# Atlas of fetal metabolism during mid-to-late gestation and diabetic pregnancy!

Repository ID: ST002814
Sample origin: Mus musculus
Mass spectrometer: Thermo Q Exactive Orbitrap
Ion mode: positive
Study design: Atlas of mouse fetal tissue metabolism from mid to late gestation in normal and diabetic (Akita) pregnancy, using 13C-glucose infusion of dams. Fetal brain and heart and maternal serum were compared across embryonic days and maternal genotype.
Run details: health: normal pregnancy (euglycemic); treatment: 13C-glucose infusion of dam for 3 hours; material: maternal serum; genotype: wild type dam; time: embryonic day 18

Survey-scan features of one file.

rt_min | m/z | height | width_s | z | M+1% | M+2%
22.54 | 212.108 | 2.2e4 | 183 | - | - | -
22.54 | 198.096 | 1.4e4 | 284 | - | - | -
22.54 | 352.936 | 1.0e4 | 245 | - | - | -
22.54 | 348.977 | 6.8e3 | 239 | - | - | -
22.59 | 353.934 | 6.6e3 | 221 | - | - | -
22.59 | 143.070 | 5.7e3 | 206 | - | - | -
22.59 | 226.097 | 5.7e3 | 278 | - | - | -
22.76 | 256.058 | 5.5e4 | 291 | - | - | -
22.76 | 212.033 | 2.1e4 | 298 | - | - | -
22.76 | 106.972 | 9.2e3 | 310 | - | - | -
22.76 | 215.076 | 9.0e3 | 274 | - | - | -
22.76 | 272.032 | 8.0e3 | 38 | - | - | -
22.82 | 452.879 | 2.8e4 | 262 | - | - | -
22.82 | 166.974 | 1.8e4 | 291 | - | - | -
22.82 | 296.050 | 1.3e4 | 317 | - | - | -
22.82 | 218.935 | 9.1e3 | 20 | - | - | -
22.87 | 290.268 | 2.3e5 | 16 | 1 | 15 | -
22.87 | 432.236 | 2.1e5 | 16 | 1 | 26 | -
22.87 | 400.243 | 1.8e5 | 20 | 1 | 20 | -
22.87 | 383.216 | 7.7e4 | 20 | 1 | 23 | -
22.87 | 304.247 | 5.5e4 | 20 | - | - | -
22.87 | 288.252 | 4.8e4 | 13 | - | - | -
22.87 | 212.084 | 4.0e4 | 362 | - | - | -
22.87 | 212.062 | 3.7e4 | 16 | - | - | -
22.87 | 406.221 | 3.6e4 | 16 | - | - | -
22.87 | 310.236 | 3.6e4 | 13 | - | - | -
22.87 | 330.216 | 3.4e4 | 13 | - | - | -
22.87 | 339.263 | 3.4e4 | 13 | - | - | -
22.87 | 258.205 | 3.1e4 | 13 | - | - | -
22.87 | 313.982 | 3.0e4 | 27 | - | - | -
22.87 | 318.938 | 2.7e4 | 24 | - | - | -
22.87 | 423.248 | 2.7e4 | 13 | - | - | -
22.87 | 262.237 | 2.7e4 | 13 | - | - | -
22.87 | 293.221 | 2.6e4 | 13 | - | - | -
22.87 | 350.325 | 2.5e4 | 13 | - | - | -
22.87 | 394.351 | 2.5e4 | 13 | - | - | -
22.87 | 438.377 | 2.5e4 | 13 | - | - | -
22.87 | 213.094 | 2.4e4 | 51 | - | - | -
22.87 | 313.189 | 2.2e4 | 13 | - | - | -
22.87 | 370.232 | 2.2e4 | 16 | - | - | -
22.87 | 316.283 | 2.0e4 | 13 | - | - | -
22.87 | 227.200 | 1.8e4 | 17 | - | - | -
22.87 | 545.996 | 1.7e4 | 194 | - | - | -
22.87 | 257.221 | 1.7e4 | 16 | - | - | -
22.87 | 353.206 | 1.6e4 | 20 | - | - | -
22.87 | 312.252 | 1.6e4 | 13 | - | - | -
22.87 | 428.274 | 1.5e4 | 27 | - | - | -
22.87 | 331.001 | 1.5e4 | 20 | - | - | -
22.87 | 286.200 | 1.4e4 | 23 | - | - | -
22.87 | 287.221 | 1.3e4 | 20 | - | - | -
22.87 | 336.179 | 1.3e4 | 17 | - | - | -
22.87 | 335.156 | 1.1e4 | 30 | - | - | -
22.93 | 228.195 | 3.3e5 | 20 | 1 | 13 | -
22.93 | 279.158 | 2.7e5 | 20 | 1 | 16 | -
22.93 | 278.210 | 1.9e5 | 17 | 1 | 18 | -
22.93 | 149.023 | 1.6e5 | 20 | 1 | 7 | -
22.93 | 415.210 | 1.1e5 | 16 | 1 | 26 | -
22.93 | 296.257 | 1.0e5 | 13 | - | - | -
22.93 | 295.237 | 9.8e4 | 17 | - | - | -
22.93 | 117.070 | 7.8e4 | 20 | - | - | -
22.93 | 258.242 | 5.5e4 | 17 | - | - | -
22.93 | 330.169 | 5.4e4 | 20 | - | - | -
22.93 | 205.085 | 5.0e4 | 20 | - | - | -
22.93 | 332.278 | 5.0e4 | 17 | - | - | -
22.93 | 222.148 | 4.7e4 | 17 | - | - | -
22.93 | 318.299 | 4.1e4 | 13 | - | - | -
22.93 | 244.226 | 3.5e4 | 17 | - | - | -
22.93 | 212.014 | 3.4e4 | 37 | - | - | -
22.93 | 400.886 | 3.3e4 | 44 | - | - | -
22.93 | 315.252 | 3.3e4 | 17 | - | - | -
22.93 | 267.206 | 3.1e4 | 17 | - | - | -
22.93 | 200.164 | 2.8e4 | 27 | - | - | -
22.93 | 405.198 | 2.8e4 | 23 | - | - | -
22.93 | 216.195 | 2.8e4 | 17 | - | - | -
22.93 | 214.179 | 2.7e4 | 20 | - | - | -
22.93 | 447.912 | 2.6e4 | 13 | - | - | -
22.93 | 297.159 | 2.6e4 | 17 | - | - | -
22.93 | 310.200 | 2.4e4 | 13 | - | - | -
22.93 | 376.341 | 2.3e4 | 13 | - | - | -
22.93 | 449.910 | 2.3e4 | 13 | - | - | -
22.93 | 261.159 | 2.3e4 | 17 | - | - | -
22.93 | 246.196 | 2.2e4 | 17 | - | - | -
22.93 | 230.211 | 2.1e4 | 20 | - | - | -
22.93 | 306.299 | 2.1e4 | 13 | - | - | -
22.93 | 432.884 | 1.8e4 | 20 | - | - | -
22.93 | 249.185 | 1.8e4 | 20 | - | - | -
22.93 | 162.112 | 1.8e4 | 20 | - | - | -
22.93 | 226.179 | 1.7e4 | 20 | - | - | -
22.93 | 211.169 | 1.7e4 | 20 | - | - | -
22.93 | 294.205 | 1.7e4 | 13 | - | - | -
22.93 | 177.127 | 1.7e4 | 17 | - | - | -
22.93 | 174.148 | 1.6e4 | 23 | - | - | -
22.93 | 161.096 | 1.6e4 | 24 | - | - | -
22.93 | 256.226 | 1.6e4 | 17 | - | - | -
22.93 | 232.190 | 1.5e4 | 13 | - | - | -
22.93 | 212.081 | 1.5e4 | 166 | - | - | -
22.93 | 255.231 | 1.5e4 | 27 | - | - | -
22.93 | 212.164 | 1.4e4 | 20 | - | - | -
22.93 | 212.053 | 1.3e4 | 41 | - | - | -
22.93 | 236.164 | 1.3e4 | 13 | - | - | -
22.93 | 268.190 | 1.2e4 | 13 | - | - | -
22.93 | 188.164 | 1.2e4 | 23 | - | - | -
22.93 | 123.117 | 1.1e4 | 30 | - | - | -
22.93 | 445.163 | 1.1e4 | 34 | - | - | -
22.93 | 219.098 | 1.1e4 | 17 | - | - | -
22.93 | 212.116 | 1.0e4 | 51 | - | - | -
22.93 | 129.066 | 7.9e3 | 365 | - | - | -
22.98 | 237.195 | 2.5e5 | 20 | 1 | 16 | -
22.98 | 238.179 | 1.2e5 | 17 | 1 | 14 | -
22.98 | 158.154 | 9.8e4 | 20 | - | - | -
22.98 | 250.179 | 9.5e4 | 20 | 1 | 16 | -
22.98 | 224.200 | 7.8e4 | 20 | - | - | -
22.98 | 212.090 | 7.3e4 | 72 | - | - | -
22.98 | 228.231 | 6.7e4 | 17 | - | - | -
22.98 | 272.257 | 5.9e4 | 17 | - | - | -
22.98 | 220.169 | 4.3e4 | 17 | - | - | -
22.98 | 186.185 | 4.0e4 | 20 | - | - | -
22.98 | 231.116 | 2.9e4 | 30 | - | - | -
22.98 | 300.289 | 2.3e4 | 17 | - | - | -
22.98 | 251.175 | 2.3e4 | 13 | - | - | -
22.98 | 198.185 | 2.3e4 | 17 | - | - | -
22.98 | 370.980 | 2.1e4 | 265 | - | - | -
22.98 | 241.085 | 2.1e4 | 13 | - | - | -
22.98 | 166.086 | 2.0e4 | 23 | - | - | -
22.98 | 299.304 | 2.0e4 | 27 | - | - | -
22.98 | 194.153 | 1.8e4 | 13 | - | - | -
22.98 | 234.184 | 1.6e4 | 20 | - | - | -
22.98 | 156.138 | 1.6e4 | 23 | - | - | -
22.98 | 381.296 | 1.6e4 | 17 | - | - | -
22.98 | 336.325 | 1.5e4 | 13 | - | - | -
22.98 | 165.102 | 1.4e4 | 20 | - | - | -
22.98 | 170.153 | 1.3e4 | 20 | - | - | -
22.98 | 230.117 | 1.3e4 | 20 | - | - | -
22.98 | 91.054 | 1.3e4 | 23 | - | - | -
22.98 | 263.211 | 1.2e4 | 13 | - | - | -
22.98 | 182.117 | 1.1e4 | 23 | - | - | -
22.98 | 270.278 | 1.1e4 | 13 | - | - | -
22.98 | 168.138 | 1.1e4 | 163 | - | - | -
22.98 | 315.148 | 1.1e4 | 37 | - | - | -
23.04 | 249.195 | 2.1e5 | 17 | 1 | 16 | -
23.04 | 256.262 | 1.2e5 | 17 | 1 | 17 | -
23.04 | 338.340 | 9.4e4 | 20 | 1 | 22 | -
23.04 | 200.200 | 6.2e4 | 17 | - | - | -
23.04 | 172.169 | 5.7e4 | 17 | - | - | -
23.04 | 210.185 | 5.6e4 | 17 | - | - | -
23.04 | 236.073 | 4.8e4 | 27 | - | - | -
23.04 | 212.176 | 4.7e4 | 68 | - | - | -
23.04 | 212.127 | 4.1e4 | 44 | - | - | -
23.04 | 122.081 | 3.8e4 | 366 | - | - | -
23.04 | 225.195 | 3.7e4 | 17 | - | - | -
23.04 | 181.133 | 3.5e4 | 17 | - | - | -
23.04 | 151.086 | 3.4e4 | 23 | - | - | -
23.04 | 180.101 | 3.2e4 | 23 | - | - | -
23.04 | 433.355 | 2.6e4 | 17 | - | - | -
23.04 | 242.247 | 2.3e4 | 13 | - | - | -
23.04 | 391.959 | 2.3e4 | 198 | - | - | -
23.04 | 616.174 | 2.2e4 | 27 | - | - | -
23.04 | 223.180 | 2.1e4 | 13 | - | - | -
23.04 | 144.138 | 2.1e4 | 23 | - | - | -
23.04 | 222.184 | 1.8e4 | 13 | - | - | -
23.04 | 284.294 | 1.8e4 | 13 | - | - | -
23.04 | 264.206 | 1.6e4 | 13 | - | - | -
23.04 | 215.015 | 1.4e4 | 44 | - | - | -
23.04 | 226.122 | 1.4e4 | 13 | - | - | -
23.04 | 154.122 | 1.3e4 | 17 | - | - | -
23.04 | 166.122 | 1.2e4 | 13 | - | - | -
23.04 | 122.096 | 9.8e3 | 20 | - | - | -
23.04 | 221.016 | 8.8e3 | 28 | - | - | -
23.04 | 164.107 | 8.3e3 | 13 | - | - | -
23.10 | 220.132 | 9.3e4 | 20 | - | - | -
23.10 | 202.122 | 8.1e4 | 17 | - | - | -
23.10 | 169.133 | 7.5e4 | 24 | 1 | 11 | -
23.10 | 284.196 | 4.0e4 | 66 | - | - | -
23.10 | 112.087 | 4.0e4 | 59 | - | - | -
23.10 | 212.059 | 2.7e4 | 44 | - | - | -
23.10 | 181.169 | 2.5e4 | 17 | - | - | -
23.10 | 236.200 | 2.1e4 | 13 | - | - | -
23.10 | 245.200 | 2.0e4 | 14 | - | - | -
23.10 | 162.091 | 1.9e4 | 20 | - | - | -
23.10 | 147.076 | 1.5e4 | 106 | - | - | -
23.10 | 250.987 | 1.5e4 | 14 | - | - | -
23.10 | 179.117 | 1.3e4 | 24 | - | - | -
23.10 | 125.107 | 1.1e4 | 14 | - | - | -
23.10 | 261.195 | 9.4e3 | 17 | - | - | -
23.15 | 274.273 | 4.0e5 | 17 | 1 | 17 | -
23.15 | 195.185 | 2.6e4 | 17 | - | - | -
23.15 | 139.123 | 1.5e4 | 21 | - | - | -
23.15 | 167.154 | 1.3e4 | 14 | - | - | -
23.15 | 219.148 | 1.1e4 | 64 | - | - | -
23.15 | 175.118 | 1.1e4 | 42 | - | - | -
23.21 | 246.242 | 2.4e5 | 17 | 1 | 13 | -
23.21 | 122.060 | 8.8e4 | 28 | 1 | 7 | -
23.21 | 218.211 | 7.2e4 | 21 | - | - | -
23.21 | 315.078 | 4.5e4 | 28 | - | - | -
23.21 | 158.096 | 3.3e4 | 24 | - | - | -
23.21 | 226.158 | 2.2e4 | 17 | - | - | -
23.21 | 198.091 | 1.5e4 | 14 | - | - | -
23.21 | 195.112 | 1.1e4 | 21 | - | - | -
23.21 | 240.047 | 5.2e3 | 28 | - | - | -
23.26 | 138.066 | 2.0e4 | 45 | - | - | -
23.26 | 144.080 | 1.9e4 | 21 | - | - | -
23.26 | 184.169 | 1.9e4 | 34 | - | - | -
23.26 | 147.055 | 7.0e3 | 32 | - | - | -
23.26 | 198.127 | 6.4e3 | 14 | - | - | -
23.26 | 130.065 | 4.9e3 | 14 | - | - | -
23.26 | 110.060 | 4.0e3 | 54 | - | - | -
23.33 | 198.055 | 7.1e3 | 14 | - | - | -
23.33 | 397.914 | 3.6e3 | 47 | - | - | -
23.38 | 85.051 | 4.7e3 | 61 | - | - | -
23.44 | 212.130 | 1.8e4 | 21 | - | - | -
23.44 | 171.089 | 7.2e3 | 50 | - | - | -
23.44 | 642.600 | 5.8e3 | 47 | - | - | -
23.50 | 212.175 | 2.4e4 | 28 | - | - | -
23.50 | 270.314 | 6.8e3 | 36 | - | - | -
23.50 | 198.096 | 4.6e3 | 75 | - | - | -
23.50 | 129.091 | 3.8e3 | 29 | - | - | -
23.56 | 178.986 | 1.2e4 | 164 | - | - | -
23.56 | 390.962 | 5.9e3 | 129 | - | - | -
23.56 | 347.015 | 5.9e3 | 79 | - | - | -
23.56 | 298.345 | 5.3e3 | 43 | - | - | -
23.56 | 151.032 | 5.2e3 | 18 | - | - | -
23.56 | 392.958 | 5.1e3 | 118 | - | - | -
23.56 | 518.898 | 4.4e3 | 83 | - | - | -
23.56 | 213.195 | 4.3e3 | 43 | - | - | -
23.62 | 145.985 | 5.5e3 | 122 | - | - | -
23.62 | 180.981 | 4.4e3 | 72 | - | - | -
23.68 | 194.997 | 6.9e3 | 161 | - | - | -
23.74 | 242.283 | 2.1e4 | 54 | 1 | 20 | -
23.74 | 245.148 | 4.6e3 | 68 | - | - | -
23.80 | 288.194 | 3.5e3 | 93 | - | - | -
23.80 | 196.012 | 3.5e3 | 25 | - | - | -
23.86 | 214.252 | 1.6e4 | 64 | - | - | -
23.86 | 193.001 | 1.5e4 | 174 | - | - | -
23.86 | 346.019 | 9.2e3 | 115 | - | - | -
23.86 | 874.781 | 4.3e3 | 50 | - | - | -
23.86 | 137.096 | 3.8e3 | 115 | - | - | -
23.92 | 212.116 | 6.3e3 | 29 | - | - | -
23.92 | 513.943 | 3.7e3 | 72 | - | - | -
24.16 | 244.262 | 5.0e3 | 29 | - | - | -
24.16 | 162.091 | 3.4e3 | 29 | - | - | -
24.16 | 215.211 | 3.3e3 | 29 | - | - | -
24.22 | 408.367 | 3.7e3 | 18 | - | - | -
24.28 | 346.008 | 7.0e3 | 108 | - | - | -
24.28 | 200.967 | 4.0e3 | 108 | - | - | -
24.28 | 424.361 | 4.0e3 | 29 | - | - | -
24.28 | 251.200 | 3.3e3 | 18 | - | - | -
24.34 | 212.062 | 1.2e4 | 50 | - | - | -
24.40 | 504.321 | 3.1e4 | 22 | - | - | -
24.40 | 405.220 | 4.6e3 | 237 | - | - | -
24.40 | 230.117 | 4.1e3 | 29 | - | - | -
24.40 | 515.985 | 4.0e3 | 76 | - | - | -
24.40 | 199.132 | 3.7e3 | 57 | - | - | -
24.40 | 209.059 | 3.5e3 | 61 | - | - | -
24.46 | 315.078 | 4.4e4 | 18 | - | - | -
24.46 | 293.097 | 2.5e4 | 15 | - | - | -
24.46 | 246.169 | 3.5e3 | 68 | - | - | -
24.46 | 164.107 | 3.5e3 | 69 | - | - | -
24.52 | 192.138 | 3.8e3 | 33 | - | - | -
24.58 | 327.076 | 4.1e3 | 32 | - | - | -
24.64 | 91.054 | 5.6e3 | 39 | - | - | -
24.64 | 220.177 | 4.9e3 | 258 | - | - | -
24.64 | 495.932 | 3.9e3 | 104 | - | - | -
24.76 | 241.215 | 3.8e3 | 111 | - | - | -
24.82 | 299.257 | 4.8e3 | 220 | - | - | -
24.82 | 137.024 | 3.7e3 | 32 | - | - | -
24.82 | 224.091 | 3.6e3 | 46 | - | - | -
24.88 | 258.278 | 6.2e3 | 57 | - | - | -
24.88 | 223.168 | 4.2e3 | 107 | - | - | -
24.88 | 452.392 | 3.9e3 | 47 | - | - | -
24.88 | 110.071 | 3.6e3 | 29 | - | - | -
24.94 | 332.330 | 4.0e3 | 22 | - | - | -
24.94 | 195.113 | 3.4e3 | 43 | - | - | -
25.00 | 257.221 | 3.9e3 | 101 | - | - | -
25.06 | 155.142 | 3.8e3 | 101 | - | - | -
25.06 | 205.108 | 3.4e3 | 36 | - | - | -
25.12 | 138.091 | 4.5e3 | 189 | - | - | -
25.12 | 225.184 | 3.9e3 | 139 | - | - | -
25.12 | 131.106 | 3.8e3 | 43 | - | - | -
25.12 | 129.091 | 3.4e3 | 25 | - | - | -
25.24 | 212.176 | 3.4e4 | 32 | - | - | -
25.24 | 239.236 | 5.6e3 | 79 | - | - | -
25.30 | 230.247 | 6.4e4 | 39 | 1 | 14 | -
25.30 | 171.171 | 1.2e4 | 95 | - | - | -
25.36 | 147.101 | 4.1e3 | 196 | - | - | -
25.36 | 245.210 | 3.8e3 | 90 | - | - | -
25.36 | 500.888 | 3.8e3 | 119 | - | - | -
25.36 | 188.164 | 3.8e3 | 29 | - | - | -
25.36 | 230.117 | 3.4e3 | 36 | - | - | -
25.42 | 304.298 | 1.1e4 | 53 | - | - | -
25.42 | 159.149 | 1.0e4 | 226 | - | - | -
25.42 | 167.081 | 4.4e3 | 86 | - | - | -
25.42 | 110.071 | 4.1e3 | 25 | - | - | -
25.42 | 324.143 | 3.8e3 | 68 | - | - | -
25.42 | 195.137 | 3.7e3 | 14 | - | - | -
25.42 | 380.335 | 3.4e3 | 39 | - | - | -
25.48 | 171.106 | 5.4e3 | 43 | - | - | -
25.48 | 179.106 | 4.5e3 | 196 | - | - | -
25.48 | 536.163 | 4.4e3 | 171 | - | - | -
25.48 | 170.081 | 4.2e3 | 32 | - | - | -
25.48 | 241.144 | 4.1e3 | 93 | - | - | -
25.48 | 140.070 | 3.9e3 | 14 | - | - | -
25.48 | 538.010 | 3.7e3 | 57 | - | - | -
25.54 | 171.053 | 8.8e3 | 138 | - | - | -
25.54 | 194.154 | 4.9e3 | 35 | - | - | -
25.54 | 138.054 | 4.5e3 | 206 | - | - | -
25.54 | 196.117 | 4.1e3 | 35 | - | - | -
25.59 | 212.138 | 6.1e3 | 29 | - | - | -
25.59 | 171.104 | 5.2e3 | 120 | - | - | -
25.59 | 243.194 | 4.6e3 | 143 | - | - | -
25.59 | 280.153 | 4.1e3 | 78 | - | - | -
25.65 | 212.010 | 2.3e4 | 71 | - | - | -
25.65 | 199.096 | 3.6e3 | 43 | - | - | -
25.71 | 309.325 | 5.5e3 | 85 | - | - | -
25.71 | 371.314 | 4.3e3 | 185 | - | - | -
25.71 | 343.204 | 4.2e3 | 77 | - | - | -
25.71 | 468.387 | 4.0e3 | 39 | - | - | -
25.77 | 202.216 | 2.9e4 | 35 | - | - | -
25.77 | 409.243 | 6.9e3 | 237 | - | - | -
25.77 | 219.195 | 4.5e3 | 107 | - | - | -
25.77 | 205.143 | 4.2e3 | 110 | - | - | -
25.77 | 185.091 | 4.1e3 | 131 | - | - | -
25.77 | 319.165 | 3.9e3 | 64 | - | - | -
25.77 | 192.138 | 3.9e3 | 88 | - | - | -
25.77 | 309.179 | 3.7e3 | 49 | - | - | -
25.77 | 270.278 | 3.7e3 | 28 | - | - | -
25.77 | 89.071 | 3.5e3 | 43 | - | - | -
25.83 | 228.268 | 8.1e3 | 75 | - | - | -
25.83 | 91.054 | 6.6e3 | 50 | - | - | -
25.83 | 341.217 | 5.4e3 | 154 | - | - | -
25.83 | 247.226 | 4.4e3 | 114 | - | - | -
25.83 | 229.126 | 4.1e3 | 53 | - | - | -
25.83 | 150.120 | 4.1e3 | 168 | - | - | -
25.83 | 230.210 | 4.0e3 | 67 | - | - | -
25.89 | 171.120 | 7.8e3 | 223 | - | - | -
25.89 | 344.033 | 4.8e3 | 57 | - | - | -
25.95 | 137.024 | 3.5e3 | 46 | - | - | -
26.00 | 209.059 | 4.3e3 | 42 | - | - | -
26.00 | 215.102 | 3.9e3 | 25 | - | - | -
26.06 | 214.252 | 5.0e3 | 81 | - | - | -
26.12 | 212.114 | 5.9e3 | 28 | - | - | -
26.12 | 194.128 | 3.9e3 | 60 | - | - | -
26.18 | 204.086 | 3.6e3 | 25 | - | - | -
26.30 | 213.195 | 6.1e3 | 77 | - | - | -
26.30 | 239.236 | 5.3e3 | 42 | - | - | -
26.36 | 200.236 | 7.2e3 | 99 | - | - | -
26.36 | 104.043 | 4.1e3 | 56 | - | - | -
26.36 | 408.366 | 4.1e3 | 31 | - | - | -
26.41 | 174.185 | 5.7e3 | 42 | - | - | -
26.41 | 167.081 | 4.1e3 | 49 | - | - | -
26.47 | 158.190 | 3.7e4 | 63 | 1 | 10 | -
26.47 | 214.216 | 5.7e3 | 42 | - | - | -
26.47 | 205.118 | 3.9e3 | 70 | - | - | -
26.53 | 186.221 | 3.5e4 | 130 | 1 | 14 | -
26.53 | 212.130 | 2.5e4 | 45 | - | - | -
26.53 | 231.158 | 4.6e3 | 149 | - | - | -
26.53 | 241.215 | 4.3e3 | 49 | - | - | -
26.53 | 324.142 | 3.9e3 | 31 | - | - | -
26.59 | 212.062 | 2.6e4 | 42 | - | - | -
26.59 | 212.136 | 1.2e4 | 66 | - | - | -
26.59 | 218.211 | 3.6e3 | 28 | - | - | -
26.65 | 265.165 | 5.4e3 | 174 | - | - | -
26.65 | 215.138 | 3.9e3 | 49 | - | - | -
26.71 | 241.179 | 4.3e3 | 24 | - | - | -
26.71 | 170.081 | 3.9e3 | 45 | - | - | -
26.71 | 200.172 | 3.6e3 | 24 | - | - | -
26.71 | 211.096 | 3.5e3 | 42 | - | - | -
26.76 | 199.096 | 4.3e3 | 31 | - | - | -
26.76 | 388.340 | 4.1e3 | 158 | - | - | -
26.76 | 159.065 | 4.0e3 | 28 | - | - | -
26.82 | 161.096 | 4.3e3 | 45 | - | - | -
26.82 | 538.010 | 4.1e3 | 31 | - | - | -
26.88 | 268.153 | 4.4e3 | 247 | - | - | -
26.88 | 148.096 | 4.3e3 | 165 | - | - | -
26.88 | 280.153 | 4.2e3 | 31 | - | - | -
26.88 | 306.298 | 4.1e3 | 38 | - | - | -
26.88 | 110.060 | 3.9e3 | 42 | - | - | -
26.88 | 204.086 | 3.8e3 | 21 | - | - | -
26.88 | 154.122 | 3.7e3 | 49 | - | - | -
26.88 | 410.182 | 3.7e3 | 45 | - | - | -
26.88 | 294.132 | 3.5e3 | 45 | - | - | -
26.93 | 212.127 | 3.5e4 | 21 | - | - | -
26.99 | 140.070 | 4.3e3 | 115 | - | - | -
26.99 | 452.392 | 4.0e3 | 66 | - | - | -
27.05 | 212.073 | 7.1e3 | 31 | - | - | -
27.05 | 316.283 | 4.8e3 | 233 | - | - | -
27.05 | 242.174 | 4.6e3 | 194 | - | - | -
27.05 | 206.088 | 4.1e3 | 24 | - | - | -
27.05 | 259.189 | 3.9e3 | 31 | - | - | -
27.05 | 196.132 | 3.3e3 | 24 | - | - | -
27.11 | 155.081 | 4.3e3 | 118 | - | - | -
27.11 | 205.143 | 3.9e3 | 21 | - | - | -
27.11 | 422.183 | 3.7e3 | 24 | - | - | -
27.17 | 212.060 | 3.5e4 | 21 | - | - | -
27.17 | 127.075 | 4.1e3 | 48 | - | - | -
27.22 | 171.120 | 7.4e3 | 66 | - | - | -
27.22 | 309.179 | 4.0e3 | 34 | - | - | -
27.22 | 299.159 | 4.0e3 | 55 | - | - | -
27.28 | 212.111 | 6.9e3 | 223 | - | - | -
27.28 | 327.076 | 5.7e3 | 139 | - | - | -
27.28 | 258.205 | 4.1e3 | 45 | - | - | -
27.34 | 338.882 | 4.4e3 | 69 | - | - | -
27.39 | 212.177 | 4.0e4 | 38 | - | - | -
27.39 | 255.068 | 4.7e3 | 35 | - | - | -
27.45 | 212.063 | 3.2e4 | 21 | - | - | -
27.45 | 212.105 | 2.5e4 | 161 | - | - | -
27.45 | 226.158 | 3.8e3 | 42 | - | - | -
27.45 | 241.215 | 3.8e3 | 35 | - | - | -
27.51 | 216.231 | 5.4e3 | 28 | - | - | -
27.51 | 370.184 | 4.7e3 | 230 | - | - | -
27.51 | 231.158 | 3.9e3 | 38 | - | - | -
27.57 | 240.122 | 4.1e3 | 31 | - | - | -
27.63 | 171.105 | 4.6e3 | 38 | - | - | -
27.68 | 170.081 | 4.1e3 | 24 | - | - | -
27.74 | 283.102 | 4.3e3 | 41 | - | - | -
